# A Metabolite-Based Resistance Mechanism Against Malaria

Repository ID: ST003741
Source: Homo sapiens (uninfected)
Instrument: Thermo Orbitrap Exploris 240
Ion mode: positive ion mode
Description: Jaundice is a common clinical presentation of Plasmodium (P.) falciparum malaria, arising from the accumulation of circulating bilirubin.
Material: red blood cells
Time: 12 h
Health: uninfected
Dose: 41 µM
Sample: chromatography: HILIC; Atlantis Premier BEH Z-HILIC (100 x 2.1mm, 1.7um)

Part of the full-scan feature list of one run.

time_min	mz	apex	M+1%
0.78	689.490	7.4e4	-
0.78	663.265	7.0e4	-
0.78	613.264	6.0e4	-
0.80	254.102	4.5e5	13
0.80	387.179	4.5e5	-
0.80	625.177	3.9e5	41
0.80	442.337	3.7e5	30
0.80	294.227	3.4e5	-
0.80	331.128	2.2e5	-
0.80	359.159	2.0e5	-
0.80	502.279	2.0e5	52
0.80	295.117	1.9e5	-
0.80	277.200	1.9e5	-
0.80	171.138	1.9e5	-
0.80	479.162	1.8e5	40
0.80	293.195	1.4e5	-
0.80	629.172	1.3e5	-
0.80	115.068	1.0e5	-
0.80	547.218	1.0e5	-
0.80	172.169	8.7e4	-
0.80	435.212	7.9e4	-
0.80	450.202	7.7e4	-
0.80	483.407	7.0e4	-
0.80	368.263	6.9e4	-
0.80	316.247	6.9e4	-
0.80	370.294	6.2e4	-
0.81	404.206	6.2e5	28
0.81	269.128	5.0e5	12
0.81	384.295	4.6e5	-
0.81	255.112	1.9e5	-
0.81	178.086	1.9e5	-
0.81	271.107	1.8e5	-
0.81	367.268	1.3e5	-
0.81	330.263	8.0e4	-
0.81	338.253	7.2e4	-
0.83	83.060	2.9e5	-
0.83	392.217	2.7e5	-
0.83	82.065	2.7e5	-
0.83	665.244	2.2e5	42
0.83	214.180	1.9e5	-
0.83	624.169	1.3e5	-
0.83	376.175	9.6e4	-
0.83	369.141	9.3e4	-
0.83	391.186	8.4e4	-
0.83	466.196	7.7e4	-
0.83	389.170	7.4e4	-
0.83	478.196	7.4e4	-
0.83	330.227	7.0e4	-
0.83	98.094	6.8e4	-
0.83	227.127	6.2e4	-
0.84	309.227	6.4e5	17
0.84	345.144	5.6e5	20
0.84	184.096	4.1e5	-
0.84	375.154	3.9e5	20
0.84	272.112	3.2e5	-
0.84	152.070	3.2e5	-
0.84	194.081	2.8e5	-
0.84	182.153	2.7e5	-
0.84	326.253	2.3e5	-
0.84	207.159	1.5e5	-
0.84	249.169	1.1e5	-
0.84	405.165	1.1e5	-
0.84	479.204	9.0e4	-
0.84	242.284	8.9e4	-
0.84	256.299	8.6e4	-
0.84	407.181	8.2e4	-
0.84	481.216	7.8e4	-
0.84	324.237	7.2e4	-
0.84	657.254	6.4e4	-
0.84	542.249	6.4e4	-
0.84	242.175	6.4e4	-
0.86	377.170	5.1e5	16
0.86	99.099	4.7e5	-
0.86	244.190	2.9e5	-
0.86	226.180	2.1e5	-
0.86	200.164	2.0e5	-
0.86	599.249	1.2e5	56
0.87	224.091	6.1e5	-
0.87	331.165	6.0e5	-
0.87	316.117	3.1e5	-
0.87	242.102	2.7e5	-
0.87	299.138	2.1e5	-
0.87	296.242	1.8e5	-
0.87	454.388	1.6e5	-
0.87	408.249	1.6e5	-
0.87	471.175	1.4e5	-
0.87	422.228	1.3e5	-
0.87	524.202	1.2e5	-
0.87	540.233	1.1e5	-
0.87	325.248	8.8e4	-
0.87	186.148	8.8e4	-
0.87	285.123	8.5e4	-
0.87	230.175	8.1e4	-
0.87	318.190	7.1e4	-
0.87	79.041	7.0e4	-
0.89	393.165	6.1e5	-
0.89	448.341	5.9e5	31
0.89	172.133	5.1e5	-
0.89	378.202	3.0e5	-
0.89	355.126	2.9e5	-
0.89	452.372	1.8e5	-
0.89	240.086	1.7e5	-
0.89	421.160	1.5e5	-
0.89	216.159	1.5e5	-
0.89	371.099	1.4e5	-
0.89	496.207	1.1e5	44
0.89	228.159	9.4e4	-
0.89	508.207	7.8e4	-
0.89	631.275	7.1e4	-
0.89	558.243	6.7e4	-
0.90	314.217	6.1e5	-
0.90	450.378	5.2e5	-
0.90	298.185	4.3e5	-
0.90	633.254	4.1e5	43
0.90	210.112	3.2e5	-
0.90	268.175	2.7e5	-
0.90	494.404	2.3e5	-
0.90	349.139	1.8e5	-
0.90	116.107	1.7e5	-
0.90	379.248	1.3e5	-
0.90	494.191	1.1e5	-
0.90	647.270	1.1e5	52
0.92	284.206	5.7e5	-
0.92	440.336	5.4e5	-
0.92	170.117	5.2e5	-
0.92	370.294	4.9e5	-
0.92	652.410	4.8e5	-
0.92	316.211	4.7e5	-
0.92	186.221	4.6e5	-
0.92	287.080	4.5e5	-
0.92	188.128	4.1e5	-
0.92	317.149	3.8e5	-
0.92	347.123	3.8e5	-
0.92	214.107	3.7e5	-
0.92	464.336	3.5e5	-
0.92	379.149	3.4e5	-
0.92	438.320	3.2e5	-
0.92	200.091	3.2e5	-
0.92	346.331	2.9e5	-
0.92	381.165	2.5e5	-
0.92	407.144	2.4e5	-
0.92	228.232	2.4e5	-
0.92	650.438	2.3e5	-
0.92	328.232	2.3e5	-
0.92	254.159	2.2e5	-
0.92	182.985	1.8e5	-
0.92	223.154	1.7e5	-
0.92	409.160	1.7e5	-
0.92	216.195	1.6e5	-
0.92	232.118	1.6e5	-
0.92	258.279	1.6e5	-
0.92	442.352	1.6e5	-
0.92	244.118	1.6e5	-
0.92	703.573	1.6e5	-
0.92	303.133	1.5e5	-
0.92	482.192	1.4e5	-
0.92	243.206	1.2e5	-
0.92	180.065	8.8e4	-
0.92	158.154	8.2e4	-
0.93	233.078	6.2e5	-
0.93	190.979	5.9e5	-
0.93	240.180	5.6e5	-
0.93	125.107	3.3e5	-
0.93	186.981	3.3e5	-
0.93	192.976	2.9e5	-
0.93	202.142	2.6e5	-
0.93	139.123	2.5e5	-
0.93	122.096	2.3e5	-
0.93	202.180	2.3e5	-
0.93	261.123	1.9e5	-
0.93	542.206	1.6e5	-
0.93	302.196	1.6e5	-
0.93	187.144	1.5e5	-
0.93	298.096	1.4e5	-
0.93	181.988	1.4e5	-
0.93	258.170	1.3e5	-
0.93	560.219	1.2e5	-
0.93	244.154	1.2e5	-
0.93	139.988	8.9e4	-
0.93	215.125	6.9e4	-
0.95	243.279	2.0e5	-
0.95	118.122	1.0e5	-
0.95	189.052	9.8e4	-
0.95	138.091	8.7e4	-
0.95	140.995	7.0e4	-
0.95	144.065	5.9e4	-
0.97	100.112	3.1e5	-
0.97	97.076	2.9e5	-
0.97	90.091	1.4e5	-
0.97	98.071	8.3e4	-
0.97	268.104	7.0e4	-
0.98	118.086	3.1e5	6
1.01	173.078	2.8e5	7
1.01	131.118	7.8e4	-
1.03	284.187	8.3e4	-
1.03	243.182	6.3e4	43
1.04	69.045	6.0e4	-
1.07	240.161	8.0e4	-
1.09	151.096	3.8e5	7
1.09	196.154	1.3e5	-
1.09	388.316	7.3e4	-
1.12	175.086	4.1e5	11
1.12	232.154	3.3e5	13
1.12	124.058	1.6e5	-
1.14	80.020	2.9e5	-
1.15	171.149	2.7e5	-
1.15	118.086	2.3e5	-
1.15	182.985	9.2e4	-
1.23	139.123	1.2e5	-
1.24	375.321	3.0e5	25
1.24	115.123	1.4e5	-
1.26	460.268	8.6e4	33
1.31	709.513	1.9e5	-
1.31	625.177	7.1e4	38
1.32	334.337	1.3e5	-
1.35	80.024	5.0e5	-
1.35	343.331	8.4e4	-
1.37	708.510	4.0e5	-
1.37	310.222	9.4e4	-
1.38	228.268	1.1e5	-
1.38	564.358	6.4e4	-
1.40	287.080	2.1e5	-
1.40	476.306	1.4e5	29
1.40	146.980	1.2e5	-
1.40	364.341	1.1e5	-
1.40	520.332	1.1e5	-
1.40	352.232	8.4e4	-
1.40	384.295	7.8e4	-
1.40	322.258	6.6e4	-
1.41	212.091	5.7e5	-
1.41	344.227	3.5e5	15
1.41	393.165	3.3e5	23
1.41	283.175	3.3e5	12
1.41	144.982	2.6e5	-
1.41	388.253	2.3e5	16
1.41	328.232	2.1e5	11
1.41	198.076	2.1e5	-
1.41	432.279	1.7e5	-
1.41	253.263	1.6e5	-
1.41	408.368	1.2e5	-
1.41	360.362	1.1e5	-
1.41	378.357	6.1e4	-
1.43	170.117	5.4e5	-
1.43	318.300	4.8e5	21
1.43	654.131	4.1e5	37
1.43	167.154	4.1e5	-
1.43	188.128	3.6e5	-
1.43	347.159	3.1e5	-
1.43	619.162	2.9e5	31
1.43	315.133	2.6e5	19
1.43	277.104	2.3e5	-
1.43	261.130	2.3e5	-
1.43	333.144	1.4e5	27
1.43	316.248	8.3e4	-
1.43	214.253	7.7e4	-
1.43	269.258	7.6e4	-
1.43	296.206	7.6e4	-
1.43	230.247	7.6e4	-
1.43	358.295	7.4e4	-
1.43	181.170	6.5e4	-
1.43	321.130	6.3e4	-
1.43	281.295	5.8e4	-
1.44	328.213	7.1e4	-
1.46	123.055	4.0e5	-
1.46	233.078	2.6e5	-
1.46	182.190	9.5e4	-
1.46	89.059	8.2e4	-
1.46	133.086	6.7e4	-
1.46	614.482	6.7e4	-
1.46	177.112	6.6e4	-
1.48	68.464	4.3e5	-
1.48	217.104	3.0e5	-
1.48	212.149	2.7e5	-
1.48	284.187	2.7e5	-
1.48	256.299	6.1e4	-
1.49	722.118	6.1e4	-
1.51	391.149	2.0e5	20
1.51	697.210	1.6e5	40
1.51	690.108	1.6e5	27
1.51	288.216	1.5e5	-
1.51	77.132	1.4e5	-
1.51	294.227	6.5e4	-
1.52	76.039	4.9e5	-
1.52	404.311	1.2e5	-
1.52	526.430	1.2e5	-
1.52	512.415	1.1e5	30
1.52	681.482	6.8e4	-
1.52	246.242	6.6e4	-
1.52	664.159	6.6e4	-
1.54	186.221	5.2e5	17
1.54	661.233	2.7e5	43
1.54	114.066	2.3e5	-
1.54	341.243	2.0e5	19
1.54	90.055	2.0e5	-
1.54	438.378	1.6e5	-
1.54	482.404	1.6e5	27
1.54	380.336	1.5e5	24
1.54	68.243	1.3e5	-
1.54	803.296	1.3e5	46
1.54	570.456	1.1e5	-
1.54	496.420	1.0e5	-
1.54	116.070	1.0e5	-
1.54	584.472	7.7e4	-
1.54	144.065	7.2e4	-
1.54	672.179	7.0e4	-
1.54	705.243	6.2e4	-
1.55	669.178	4.2e5	38
1.55	286.201	2.9e5	-
1.55	301.957	1.8e5	-
1.55	68.687	1.4e5	-
1.55	468.389	1.4e5	-
1.55	154.045	1.3e5	-
1.55	452.394	1.3e5	42
1.55	655.207	1.3e5	-
1.55	660.212	1.2e5	44
1.55	720.234	1.1e5	-
1.55	660.165	7.2e4	-
1.55	698.141	6.0e4	-
1.57	62.018	3.0e5	-
1.57	77.244	2.8e5	-
1.57	168.123	2.8e5	-
1.57	379.149	2.6e5	-
1.57	661.173	2.3e5	52
1.57	139.123	2.2e5	-
1.57	316.211	2.0e5	-
1.57	200.091	1.8e5	-
1.57	189.052	1.4e5	-
1.57	170.096	8.5e4	-
1.57	721.236	8.3e4	-
1.57	319.284	7.1e4	-
1.57	676.215	6.8e4	-
1.57	187.126	6.7e4	-
1.58	510.354	5.2e5	-
1.58	120.048	3.1e5	-
1.58	487.351	2.6e5	-
1.58	697.189	2.4e5	18
1.58	467.331	1.5e5	-
1.58	556.441	7.5e4	-
1.60	706.218	2.0e5	32
1.60	184.169	1.3e5	-
1.60	68.463	1.1e5	-
1.60	94.032	9.8e4	-
1.60	682.167	9.5e4	46
1.61	184.985	2.0e5	-
1.61	194.117	1.6e5	-
1.61	675.212	1.1e5	-
1.61	319.122	8.2e4	-
1.61	346.222	6.7e4	-
1.64	685.166	4.7e5	26
1.64	651.144	3.1e5	38
1.64	293.149	2.2e5	-
1.64	146.154	2.2e5	-
1.64	306.148	1.1e5	-
1.64	617.212	1.1e5	-
1.66	139.050	1.9e5	-
1.66	334.222	1.0e5	-
1.66	617.204	9.8e4	-
1.68	183.076	7.7e4	-
1.68	244.190	6.3e4	-
1.69	171.149	2.9e5	-
1.69	420.331	8.9e4	-
1.69	653.140	8.1e4	-
1.69	223.107	6.2e4	-
1.72	674.134	1.5e5	-
1.74	172.133	2.6e5	-
1.74	835.285	1.9e5	46
1.74	194.117	1.8e5	-
1.75	102.127	2.5e5	-
1.75	114.091	7.0e4	-
1.77	722.118	6.0e4	-
1.78	212.072	1.4e5	-
1.78	88.112	7.2e4	-
1.80	80.024	5.4e5	-
1.80	76.039	3.2e5	-
1.80	168.060	8.4e4	-
1.81	616.209	2.4e5	-
1.81	168.069	1.3e5	-
1.83	171.149	2.9e5	-
1.83	168.061	7.8e4	-
1.85	118.122	9.5e4	-
1.85	169.062	6.2e4	-
1.86	293.149	2.8e5	15
1.86	212.072	2.1e5	-
1.86	190.047	7.9e4	-
1.86	358.206	6.4e4	-
1.88	111.091	2.6e5	-
1.88	184.096	1.3e5	-
1.91	706.144	7.7e4	-
1.92	132.102	2.2e5	-
1.95	194.117	2.1e5	-
1.95	230.095	9.4e4	-
1.95	159.047	5.9e4	-
1.98	184.985	1.8e5	-
2.00	171.149	2.8e5	-
2.00	258.170	2.6e5	21
2.02	266.138	1.7e5	-
2.02	314.180	1.3e5	16
2.02	160.108	8.9e4	-
2.06	116.107	8.2e4	-
2.08	397.153	1.0e5	17
